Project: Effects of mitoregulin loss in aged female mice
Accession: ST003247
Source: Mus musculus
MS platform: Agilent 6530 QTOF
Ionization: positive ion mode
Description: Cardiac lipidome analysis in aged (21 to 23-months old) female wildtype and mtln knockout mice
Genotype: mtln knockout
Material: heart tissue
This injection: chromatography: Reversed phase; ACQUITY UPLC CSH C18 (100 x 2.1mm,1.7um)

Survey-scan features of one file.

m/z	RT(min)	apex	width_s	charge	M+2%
1515.010	11.92	4.1e5	6	1	46
1497.980	11.92	5.9e4	6	1	45
828.687	11.95	3.8e4	6	1	19
687.677	11.96	5.6e4	6	1	12
774.782	11.97	3.8e4	6	1	16
788.797	11.97	2.9e4	6	1	16
887.689	12.12	3.2e4	5	1	22
882.736	12.15	5.0e5	6	1	20
892.740	12.17	3.5e4	10	1	-
1449.980	12.20	1.1e5	6	1	40
1467.009	12.21	6.2e5	7	1	43
1471.965	12.21	8.0e4	6	1	40
942.756	12.22	1.1e5	7	1	22
798.677	12.23	5.9e4	6	1	17
992.772	12.27	8.6e4	6	1	26
1517.025	12.33	1.5e5	6	1	45
1493.023	12.33	7.7e4	7	1	42
923.713	12.46	4.6e4	6	1	22
842.724	12.47	2.8e4	17	-	-
994.788	12.52	4.4e4	8	1	33
968.773	12.54	8.2e4	9	1	-
873.696	12.54	3.0e4	6	1	19
868.742	12.56	1.5e5	7	1	18
892.741	12.56	7.1e4	8	1	-
942.756	12.56	4.2e4	6	1	-
918.758	12.60	1.8e5	10	1	-
1469.026	12.61	3.0e5	7	1	42
899.713	12.61	7.2e4	6	1	19
978.850	12.61	5.7e4	6	1	24
1451.996	12.61	5.0e4	7	1	41
894.759	12.62	8.4e5	7	1	21
964.831	12.62	1.1e5	9	1	23
880.720	12.68	1.4e6	6	1	22
944.773	12.68	1.0e6	7	1	24
950.786	12.68	1.4e5	4	1	-
863.694	12.68	6.6e4	4	1	22
1014.848	12.68	6.1e4	9	1	28
1028.866	12.68	4.3e4	4	1	26
1496.035	12.68	3.8e4	9	1	17
949.730	12.69	9.8e4	4	-	-
